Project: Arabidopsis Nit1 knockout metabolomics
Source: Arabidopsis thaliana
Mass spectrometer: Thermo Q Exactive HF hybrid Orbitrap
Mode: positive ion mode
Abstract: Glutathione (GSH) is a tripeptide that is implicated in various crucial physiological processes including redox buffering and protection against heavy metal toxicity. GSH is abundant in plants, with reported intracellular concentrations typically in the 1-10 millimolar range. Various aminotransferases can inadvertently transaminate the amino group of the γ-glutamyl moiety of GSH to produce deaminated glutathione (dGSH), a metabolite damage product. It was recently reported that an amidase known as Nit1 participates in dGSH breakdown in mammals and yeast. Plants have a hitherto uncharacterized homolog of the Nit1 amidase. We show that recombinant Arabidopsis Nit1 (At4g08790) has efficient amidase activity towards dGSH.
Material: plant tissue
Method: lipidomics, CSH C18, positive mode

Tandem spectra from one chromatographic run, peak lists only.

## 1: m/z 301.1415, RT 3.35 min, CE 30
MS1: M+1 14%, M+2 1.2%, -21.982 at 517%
m/z, RelativeIntensity
301.142, 100.0
213.591, 2.6

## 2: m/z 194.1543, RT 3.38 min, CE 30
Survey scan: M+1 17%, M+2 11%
m/z, RelativeIntensity
194.154, 100.0
135.044, 3.3
104.071, 3.3
129.073, 1.6
98.060, 1.3

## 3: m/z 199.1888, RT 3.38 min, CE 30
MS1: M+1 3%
m/z, RelativeIntensity
199.189, 100.0
74.096, 1.3

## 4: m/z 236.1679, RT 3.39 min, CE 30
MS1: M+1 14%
m/z, RelativeIntensity
104.071, 100.0
236.168, 44.2
219.048, 30.1
171.120, 21.9
133.104, 12.8
135.084, 9.3
141.001, 6.1
105.073, 4.6
214.274, 3.8
143.089, 1.8

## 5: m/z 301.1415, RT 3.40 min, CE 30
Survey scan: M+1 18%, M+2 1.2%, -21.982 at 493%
m/z, RelativeIntensity
301.142, 100.0
106.065, 0.7

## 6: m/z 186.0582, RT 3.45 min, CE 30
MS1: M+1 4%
m/z, RelativeIntensity
186.058, 100.0
106.065, 5.8
168.048, 2.2
93.057, 1.0

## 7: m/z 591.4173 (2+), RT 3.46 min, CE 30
m/z, RelativeIntensity
591.417, 100.0
147.847, 1.0

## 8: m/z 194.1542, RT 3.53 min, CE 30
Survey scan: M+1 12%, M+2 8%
m/z, RelativeIntensity
194.154, 100.0
104.071, 4.1
135.044, 3.1
129.073, 2.1
98.060, 1.8

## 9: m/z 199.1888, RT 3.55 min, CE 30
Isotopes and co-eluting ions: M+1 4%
m/z, RelativeIntensity
199.189, 100.0
74.097, 1.4
100.076, 0.8

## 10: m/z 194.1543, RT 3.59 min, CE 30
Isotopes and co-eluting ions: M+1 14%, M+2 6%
m/z, RelativeIntensity
194.154, 100.0
104.071, 5.5
135.044, 3.1
129.073, 2.0
98.060, 1.4

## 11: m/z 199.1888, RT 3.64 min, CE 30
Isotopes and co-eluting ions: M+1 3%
m/z, RelativeIntensity
199.189, 100.0
74.097, 1.6
100.076, 0.7

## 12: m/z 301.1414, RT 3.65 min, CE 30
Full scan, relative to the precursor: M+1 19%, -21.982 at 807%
m/z, RelativeIntensity
301.143, 100.0
106.065, 0.6

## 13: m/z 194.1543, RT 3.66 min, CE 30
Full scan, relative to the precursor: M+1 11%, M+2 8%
m/z, RelativeIntensity
194.154, 100.0
104.071, 3.8
135.044, 3.3
129.073, 2.4
98.060, 1.6

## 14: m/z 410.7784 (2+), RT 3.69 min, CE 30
m/z, RelativeIntensity
184.074, 100.0
86.097, 10.1
637.484, 9.3
303.232, 7.5
410.778, 6.9
359.258, 6.7
125.000, 4.2
179.143, 4.0
305.248, 3.6
638.486, 2.9

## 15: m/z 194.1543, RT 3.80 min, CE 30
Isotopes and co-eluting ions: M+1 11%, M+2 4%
m/z, RelativeIntensity
194.154, 100.0
104.071, 4.6
135.044, 3.1
129.073, 2.3
98.060, 1.5

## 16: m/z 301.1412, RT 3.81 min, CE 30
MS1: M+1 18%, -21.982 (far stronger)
m/z, RelativeIntensity
301.143, 100.0
106.065, 0.8

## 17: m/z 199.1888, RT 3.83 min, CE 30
m/z, RelativeIntensity
199.189, 100.0
74.097, 1.6

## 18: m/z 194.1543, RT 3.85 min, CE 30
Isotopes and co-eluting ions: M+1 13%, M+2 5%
m/z, RelativeIntensity
194.154, 100.0
104.071, 4.9
135.044, 3.7
129.073, 1.6
98.060, 1.3

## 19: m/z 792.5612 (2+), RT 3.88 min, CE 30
m/z, RelativeIntensity
307.228, 100.0
335.259, 96.2
792.566, 83.4
585.450, 31.3
184.074, 25.9
567.436, 25.8
135.117, 25.3
81.070, 24.7
215.180, 23.2
233.191, 22.5

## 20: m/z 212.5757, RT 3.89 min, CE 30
m/z, RelativeIntensity
141.001, 100.0
95.049, 36.9
104.037, 25.5
152.127, 25.1
183.071, 22.9
104.109, 22.4

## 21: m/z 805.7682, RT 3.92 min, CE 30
m/z, RelativeIntensity
184.074, 100.0
393.820, 10.3
490.467, 9.9
281.741, 9.4

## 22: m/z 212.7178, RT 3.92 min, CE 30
m/z, RelativeIntensity
125.755, 100.0
72.465, 88.0
105.269, 87.2
119.079, 82.0

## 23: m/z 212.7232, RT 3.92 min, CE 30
m/z, RelativeIntensity
142.004, 100.0
189.217, 93.7
121.056, 81.3

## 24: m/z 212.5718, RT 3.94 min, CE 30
m/z, RelativeIntensity
141.000, 100.0
95.049, 17.1
88.913, 15.3

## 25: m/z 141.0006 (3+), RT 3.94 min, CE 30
m/z, RelativeIntensity
95.049, 100.0
105.045, 35.0
77.039, 18.1
219.064, 8.1
369.742, 4.4
363.736, 4.1
240.162, 3.7

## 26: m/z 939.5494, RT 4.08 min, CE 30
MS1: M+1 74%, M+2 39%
m/z, RelativeIntensity
556.196, 100.0
629.225, 72.6
497.183, 11.9
569.204, 6.9
939.548, 6.6
661.247, 4.7
587.215, 4.3
524.168, 2.8
574.207, 2.5
597.200, 2.3

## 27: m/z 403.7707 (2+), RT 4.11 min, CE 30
m/z, RelativeIntensity
333.261, 100.0
349.275, 28.2
333.762, 26.3
405.300, 16.3
261.221, 15.8
331.264, 14.0
179.143, 8.8
93.070, 8.0
81.070, 7.4
121.101, 6.7

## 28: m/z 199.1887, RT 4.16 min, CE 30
m/z, RelativeIntensity
199.189, 100.0
74.097, 1.8

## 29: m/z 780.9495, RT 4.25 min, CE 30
m/z, RelativeIntensity
184.074, 100.0
86.097, 9.9
125.000, 5.0

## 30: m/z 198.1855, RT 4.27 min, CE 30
m/z, RelativeIntensity
198.186, 100.0
83.086, 0.7

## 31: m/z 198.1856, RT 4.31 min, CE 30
m/z, RelativeIntensity
198.186, 100.0
198.229, 0.5

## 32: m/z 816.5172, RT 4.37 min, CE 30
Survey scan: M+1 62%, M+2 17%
m/z, RelativeIntensity
506.193, 100.0
538.219, 52.8
474.166, 49.8
446.171, 41.7
401.135, 12.4
433.163, 6.5
414.145, 5.5
488.183, 5.0
478.198, 4.5
492.177, 4.2

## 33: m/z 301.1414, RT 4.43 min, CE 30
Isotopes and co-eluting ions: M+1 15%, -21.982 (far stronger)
m/z, RelativeIntensity
301.143, 100.0
106.065, 0.8

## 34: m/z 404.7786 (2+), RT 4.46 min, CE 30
m/z, RelativeIntensity
334.269, 100.0
349.274, 29.5
334.771, 23.3
331.264, 16.0
261.222, 14.2
81.070, 10.7
95.086, 9.1
179.143, 7.7
203.154, 5.5
247.207, 5.1

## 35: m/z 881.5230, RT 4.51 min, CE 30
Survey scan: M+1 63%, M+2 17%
m/z, RelativeIntensity
547.235, 100.0
607.256, 75.8
881.522, 27.3
579.261, 16.0
606.247, 15.7
519.240, 11.6
853.529, 6.9
475.214, 4.9
473.195, 3.7
81.070, 3.4

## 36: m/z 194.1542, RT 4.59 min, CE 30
m/z, RelativeIntensity
194.154, 100.0
98.060, 1.6
135.044, 1.5
104.071, 0.6

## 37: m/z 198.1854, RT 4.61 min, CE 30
m/z, RelativeIntensity
198.186, 100.0
83.086, 0.8
97.101, 0.5

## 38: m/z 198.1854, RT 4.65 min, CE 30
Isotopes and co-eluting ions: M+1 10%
m/z, RelativeIntensity
198.186, 100.0
83.086, 0.8

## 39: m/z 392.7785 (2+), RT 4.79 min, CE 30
m/z, RelativeIntensity
322.269, 100.0
322.770, 24.6
349.274, 24.3
149.024, 22.3
405.301, 18.9
261.221, 15.1
331.264, 14.3
150.027, 12.3
71.086, 10.8
179.143, 8.7

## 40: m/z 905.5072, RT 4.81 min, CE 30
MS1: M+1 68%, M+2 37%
m/z, RelativeIntensity
569.204, 100.0
629.225, 27.2
597.198, 14.0
628.217, 12.2
541.209, 11.6
495.166, 5.5
496.175, 4.1
601.231, 3.0
441.193, 2.9
626.267, 2.8

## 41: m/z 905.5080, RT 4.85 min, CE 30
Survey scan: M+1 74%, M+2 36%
m/z, RelativeIntensity
569.203, 100.0
629.224, 26.8
597.198, 14.3
628.217, 12.1
541.209, 11.3
495.165, 6.4
496.174, 5.2
441.192, 3.7
601.230, 3.1
469.186, 3.0

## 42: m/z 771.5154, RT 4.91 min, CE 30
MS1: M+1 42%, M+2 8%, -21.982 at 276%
m/z, RelativeIntensity
195.003, 100.0
184.074, 71.4
771.512, 23.5
577.519, 10.2
185.077, 9.8
86.097, 6.2
599.501, 5.2
95.086, 3.8
125.000, 3.6
81.070, 2.9

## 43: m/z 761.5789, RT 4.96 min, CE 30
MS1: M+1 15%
m/z, RelativeIntensity
184.074, 100.0
185.077, 36.5
186.078, 28.6
86.097, 12.5
761.579, 10.4
125.000, 6.1
87.100, 3.9
187.081, 3.7
127.004, 1.2
104.107, 1.2

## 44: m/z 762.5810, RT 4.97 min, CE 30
m/z, RelativeIntensity
184.074, 100.0
186.078, 51.5
185.077, 45.3
762.582, 14.3
86.096, 13.2
187.081, 11.2
125.000, 5.3
87.100, 5.3
127.004, 2.3
188.083, 1.9

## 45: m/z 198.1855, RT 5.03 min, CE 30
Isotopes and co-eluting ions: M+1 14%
m/z, RelativeIntensity
198.186, 100.0
83.086, 0.8

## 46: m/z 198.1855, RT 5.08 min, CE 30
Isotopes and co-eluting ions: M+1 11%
m/z, RelativeIntensity
198.186, 100.0
83.086, 0.8
97.101, 0.6

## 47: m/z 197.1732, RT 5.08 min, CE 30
m/z, RelativeIntensity
197.173, 100.0
179.106, 0.8

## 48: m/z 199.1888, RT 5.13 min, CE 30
m/z, RelativeIntensity
199.189, 100.0
74.097, 1.5

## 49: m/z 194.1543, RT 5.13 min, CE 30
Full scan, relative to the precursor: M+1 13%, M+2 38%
m/z, RelativeIntensity
194.154, 100.0
135.044, 2.8
104.071, 2.6
98.060, 1.3
129.073, 0.5

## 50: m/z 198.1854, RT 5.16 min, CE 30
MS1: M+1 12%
m/z, RelativeIntensity
198.186, 100.0
83.086, 0.8

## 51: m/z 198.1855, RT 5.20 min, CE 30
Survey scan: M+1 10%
m/z, RelativeIntensity
198.186, 100.0
83.086, 0.8
97.101, 0.5

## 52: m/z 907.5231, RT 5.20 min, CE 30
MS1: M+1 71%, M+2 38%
m/z, RelativeIntensity
569.203, 100.0
629.224, 28.4
597.198, 16.4
628.217, 13.3
541.209, 9.8
495.166, 5.0
496.174, 3.5
601.230, 3.5
441.193, 2.5
469.187, 2.4

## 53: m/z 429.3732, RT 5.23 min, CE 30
m/z, RelativeIntensity
165.091, 100.0
429.373, 74.8
163.112, 20.0
205.123, 13.1
191.107, 11.6
177.091, 10.9
149.096, 9.0
71.086, 8.7
219.138, 8.3
175.112, 6.4

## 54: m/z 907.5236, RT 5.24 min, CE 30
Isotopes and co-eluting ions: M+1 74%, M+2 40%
m/z, RelativeIntensity
569.204, 100.0
629.225, 24.1
597.199, 14.2
628.217, 12.8
541.209, 10.7
495.166, 5.0
601.230, 3.4
496.174, 3.2
847.501, 2.5
596.191, 2.2

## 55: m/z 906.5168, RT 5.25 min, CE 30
m/z, RelativeIntensity
628.217, 100.0
495.167, 47.1
906.515, 12.4
569.204, 11.9
596.191, 8.5
481.189, 6.2
527.193, 2.9
568.192, 2.9
513.173, 2.2
585.197, 2.1

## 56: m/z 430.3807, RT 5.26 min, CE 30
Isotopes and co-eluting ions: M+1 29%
m/z, RelativeIntensity
430.381, 100.0
165.091, 76.6
164.083, 37.5
205.123, 8.8
166.095, 3.8
136.089, 2.7
177.091, 0.9

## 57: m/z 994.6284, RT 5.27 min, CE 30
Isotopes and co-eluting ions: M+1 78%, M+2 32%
m/z, RelativeIntensity
569.204, 100.0
88.112, 60.4
629.225, 57.0
541.209, 26.7
597.200, 18.5
628.218, 11.9
907.522, 8.8
601.235, 5.8
495.163, 5.5
441.191, 3.3

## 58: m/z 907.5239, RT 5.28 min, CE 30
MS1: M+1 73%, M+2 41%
m/z, RelativeIntensity
569.204, 100.0
629.225, 27.1
597.199, 13.7
541.209, 12.9
628.217, 12.4
495.166, 7.3
496.174, 5.8
441.192, 4.2
469.187, 3.3
601.230, 3.2

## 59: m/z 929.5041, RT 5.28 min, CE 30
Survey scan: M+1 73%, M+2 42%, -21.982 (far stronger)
m/z, RelativeIntensity
574.183, 100.0
651.207, 94.3
575.191, 92.6
929.504, 49.3
591.186, 38.0
619.180, 17.7
650.199, 13.1
577.170, 10.1
618.173, 7.1
546.186, 4.3

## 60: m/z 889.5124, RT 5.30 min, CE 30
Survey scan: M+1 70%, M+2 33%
m/z, RelativeIntensity
555.225, 100.0
615.245, 35.2
614.238, 24.1
583.219, 12.4
481.187, 11.7
482.194, 8.6
455.209, 6.4
582.210, 2.9
587.251, 2.6
527.230, 2.5

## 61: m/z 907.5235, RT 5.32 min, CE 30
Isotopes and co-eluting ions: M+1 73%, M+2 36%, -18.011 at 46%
m/z, RelativeIntensity
569.204, 100.0
629.225, 20.9
541.209, 13.7
597.199, 12.0
628.217, 11.7
495.166, 6.8
496.174, 4.6
441.193, 3.8
601.231, 3.3
469.188, 3.0

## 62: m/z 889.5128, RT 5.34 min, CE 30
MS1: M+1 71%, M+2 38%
m/z, RelativeIntensity
555.225, 100.0
615.245, 34.2
614.238, 25.5
583.219, 13.4
481.188, 10.9
482.195, 7.6
455.209, 6.8
527.231, 2.7
582.211, 2.6
587.252, 2.5

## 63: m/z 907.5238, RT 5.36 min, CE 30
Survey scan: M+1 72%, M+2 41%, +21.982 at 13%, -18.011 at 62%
m/z, RelativeIntensity
569.204, 100.0
629.225, 18.6
628.217, 15.2
541.209, 13.1
597.198, 11.2
553.220, 4.9
495.166, 4.6
601.230, 4.2
496.173, 2.6
596.190, 2.3

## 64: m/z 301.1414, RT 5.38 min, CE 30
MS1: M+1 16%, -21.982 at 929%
m/z, RelativeIntensity
301.143, 100.0
106.065, 0.5

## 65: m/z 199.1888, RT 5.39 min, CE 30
m/z, RelativeIntensity
199.189, 100.0
74.097, 1.7
100.076, 0.8

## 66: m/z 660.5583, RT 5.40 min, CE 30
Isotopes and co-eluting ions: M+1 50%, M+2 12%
m/z, RelativeIntensity
304.204, 100.0
296.820, 57.8
192.142, 54.2
219.218, 51.2
238.219, 50.2

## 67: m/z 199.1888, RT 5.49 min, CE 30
m/z, RelativeIntensity
199.189, 100.0
74.097, 1.6
100.076, 0.9

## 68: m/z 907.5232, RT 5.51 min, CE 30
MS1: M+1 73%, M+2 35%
m/z, RelativeIntensity
569.204, 100.0
629.225, 43.8
628.217, 33.3
541.209, 22.8
495.166, 12.8
601.230, 6.4
819.506, 5.9
600.222, 5.4
496.174, 4.7
467.171, 3.6

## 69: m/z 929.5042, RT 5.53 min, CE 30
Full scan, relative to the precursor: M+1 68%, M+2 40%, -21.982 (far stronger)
m/z, RelativeIntensity
651.207, 100.0
574.183, 99.1
650.199, 46.1
577.170, 26.4
591.185, 17.5
901.510, 16.2
575.191, 14.3
606.209, 9.5
546.187, 5.1
635.173, 4.6

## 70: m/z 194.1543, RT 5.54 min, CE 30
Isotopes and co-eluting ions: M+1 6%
m/z, RelativeIntensity
194.154, 100.0
104.071, 4.8
135.044, 2.4
129.073, 2.3
98.060, 1.3

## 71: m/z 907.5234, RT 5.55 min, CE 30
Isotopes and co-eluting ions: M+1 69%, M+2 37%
m/z, RelativeIntensity
569.204, 100.0
629.225, 47.4
628.217, 36.6
541.209, 24.5
495.166, 9.5
819.506, 7.5
601.231, 6.6
600.222, 5.5
496.173, 3.4
467.172, 3.0

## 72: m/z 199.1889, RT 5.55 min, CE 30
m/z, RelativeIntensity
199.189, 100.0
74.097, 1.3
100.076, 0.7

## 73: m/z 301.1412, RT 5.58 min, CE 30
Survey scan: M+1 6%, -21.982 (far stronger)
m/z, RelativeIntensity
301.143, 100.0
219.081, 1.3
106.066, 1.0
283.140, 0.7

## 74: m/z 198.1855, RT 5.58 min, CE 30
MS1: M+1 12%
m/z, RelativeIntensity
198.186, 100.0
83.086, 1.0
97.101, 0.6

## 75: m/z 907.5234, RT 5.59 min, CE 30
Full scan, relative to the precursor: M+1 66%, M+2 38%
m/z, RelativeIntensity
569.204, 100.0
629.225, 35.4
628.217, 31.6
541.209, 24.6
495.166, 12.7
889.572, 6.6
601.229, 5.8
819.506, 5.6
600.222, 5.5
496.173, 4.2

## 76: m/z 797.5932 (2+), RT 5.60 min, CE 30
m/z, RelativeIntensity
184.074, 100.0
808.583, 17.6
146.982, 17.6
86.097, 17.1
809.587, 10.0
786.602, 8.9
625.517, 8.8
749.508, 7.3
787.600, 6.1
185.077, 5.7

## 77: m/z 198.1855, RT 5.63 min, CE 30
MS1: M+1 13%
m/z, RelativeIntensity
198.186, 100.0
83.086, 1.0
97.101, 0.6

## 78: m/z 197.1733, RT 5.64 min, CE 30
m/z, RelativeIntensity
197.173, 100.0
179.106, 0.8

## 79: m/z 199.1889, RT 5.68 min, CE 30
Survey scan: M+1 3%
m/z, RelativeIntensity
199.189, 100.0
74.096, 1.4
100.076, 0.7

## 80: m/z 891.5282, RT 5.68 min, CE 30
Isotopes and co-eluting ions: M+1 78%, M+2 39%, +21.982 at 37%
m/z, RelativeIntensity
555.224, 100.0
615.245, 38.3
614.238, 25.5
481.187, 13.9
583.220, 11.7
482.194, 10.7
455.209, 7.9
527.230, 3.3
582.213, 2.6
891.528, 2.6

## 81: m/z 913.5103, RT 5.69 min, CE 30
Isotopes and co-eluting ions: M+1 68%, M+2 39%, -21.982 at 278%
m/z, RelativeIntensity
560.204, 100.0
561.212, 95.1
913.509, 56.2
637.228, 55.0
577.206, 31.6
563.191, 10.5
636.219, 10.4
604.195, 7.3
605.203, 6.6
592.229, 3.3

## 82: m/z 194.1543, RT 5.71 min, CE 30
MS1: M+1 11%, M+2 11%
m/z, RelativeIntensity
194.154, 100.0
104.071, 4.1
135.044, 3.1
129.073, 1.8
98.060, 1.3

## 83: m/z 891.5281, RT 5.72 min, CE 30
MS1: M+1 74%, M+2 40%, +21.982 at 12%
m/z, RelativeIntensity
555.225, 100.0
615.245, 32.3
614.238, 24.1
481.188, 14.3
583.219, 11.3
482.194, 10.1
455.208, 8.6
527.231, 3.3
582.211, 2.9
453.155, 2.6

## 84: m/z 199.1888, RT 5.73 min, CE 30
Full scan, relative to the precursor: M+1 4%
m/z, RelativeIntensity
199.189, 100.0
74.097, 1.2
100.076, 0.9

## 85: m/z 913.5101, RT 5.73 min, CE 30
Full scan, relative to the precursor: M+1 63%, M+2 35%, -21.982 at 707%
m/z, RelativeIntensity
560.204, 100.0
561.212, 95.3
913.509, 61.0
637.228, 59.9
577.206, 31.8
636.221, 10.9
563.191, 9.7
604.195, 7.7
605.201, 5.9
592.229, 4.2

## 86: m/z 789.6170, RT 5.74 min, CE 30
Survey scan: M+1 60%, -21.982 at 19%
m/z, RelativeIntensity
789.627, 100.0
167.980, 3.7
184.074, 3.3
185.991, 1.4
124.938, 1.4
440.226, 1.2
746.472, 1.1
439.222, 1.1
504.242, 0.6
505.250, 0.5

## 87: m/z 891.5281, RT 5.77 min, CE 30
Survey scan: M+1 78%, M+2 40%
m/z, RelativeIntensity
555.225, 100.0
615.245, 41.5
614.238, 26.6
583.219, 13.1
481.188, 10.5
482.194, 7.8
455.209, 5.7
891.530, 3.2
582.212, 2.9
527.230, 2.7

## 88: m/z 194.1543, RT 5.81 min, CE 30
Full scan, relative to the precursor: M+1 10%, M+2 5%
m/z, RelativeIntensity
194.154, 100.0
104.071, 4.6
135.044, 2.9
129.073, 1.9
98.060, 1.3

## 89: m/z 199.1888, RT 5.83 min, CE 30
m/z, RelativeIntensity
199.189, 100.0
74.097, 1.7
100.076, 0.8
83.085, 0.6

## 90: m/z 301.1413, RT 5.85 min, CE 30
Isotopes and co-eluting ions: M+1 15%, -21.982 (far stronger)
m/z, RelativeIntensity
301.144, 100.0
106.065, 1.2
107.069, 0.7
172.085, 0.6
85.010, 0.6

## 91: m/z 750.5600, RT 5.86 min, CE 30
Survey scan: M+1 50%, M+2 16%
m/z, RelativeIntensity
88.112, 100.0
151.076, 4.6
81.070, 1.2
95.086, 1.1

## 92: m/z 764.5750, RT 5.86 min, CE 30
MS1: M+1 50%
m/z, RelativeIntensity
102.128, 100.0

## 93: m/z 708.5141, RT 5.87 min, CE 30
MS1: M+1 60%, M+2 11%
m/z, RelativeIntensity
495.266, 100.0
663.455, 59.0
551.329, 57.1
607.392, 52.9
439.204, 48.7
383.141, 18.3
327.079, 3.8
640.501, 1.7
708.513, 1.2

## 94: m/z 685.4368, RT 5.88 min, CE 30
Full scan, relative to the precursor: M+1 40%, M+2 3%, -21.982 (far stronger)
m/z, RelativeIntensity
685.436, 100.0
670.410, 0.7

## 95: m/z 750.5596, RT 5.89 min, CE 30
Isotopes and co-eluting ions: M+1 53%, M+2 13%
m/z, RelativeIntensity
88.112, 100.0

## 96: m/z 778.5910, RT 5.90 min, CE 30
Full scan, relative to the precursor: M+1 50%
m/z, RelativeIntensity
116.143, 100.0
74.097, 6.6
184.074, 1.4

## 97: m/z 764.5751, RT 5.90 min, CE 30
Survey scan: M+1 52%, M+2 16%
m/z, RelativeIntensity
102.128, 100.0

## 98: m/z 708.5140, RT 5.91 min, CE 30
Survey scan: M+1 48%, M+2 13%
m/z, RelativeIntensity
495.266, 100.0
663.454, 71.3
551.329, 64.5
607.391, 63.0
439.203, 40.6
383.141, 14.2
327.079, 2.7
708.509, 2.0

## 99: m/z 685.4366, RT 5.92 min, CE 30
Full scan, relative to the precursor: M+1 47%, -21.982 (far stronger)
m/z, RelativeIntensity
685.436, 100.0
670.415, 0.9

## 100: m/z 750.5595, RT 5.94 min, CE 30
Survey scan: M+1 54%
m/z, RelativeIntensity
88.112, 100.0
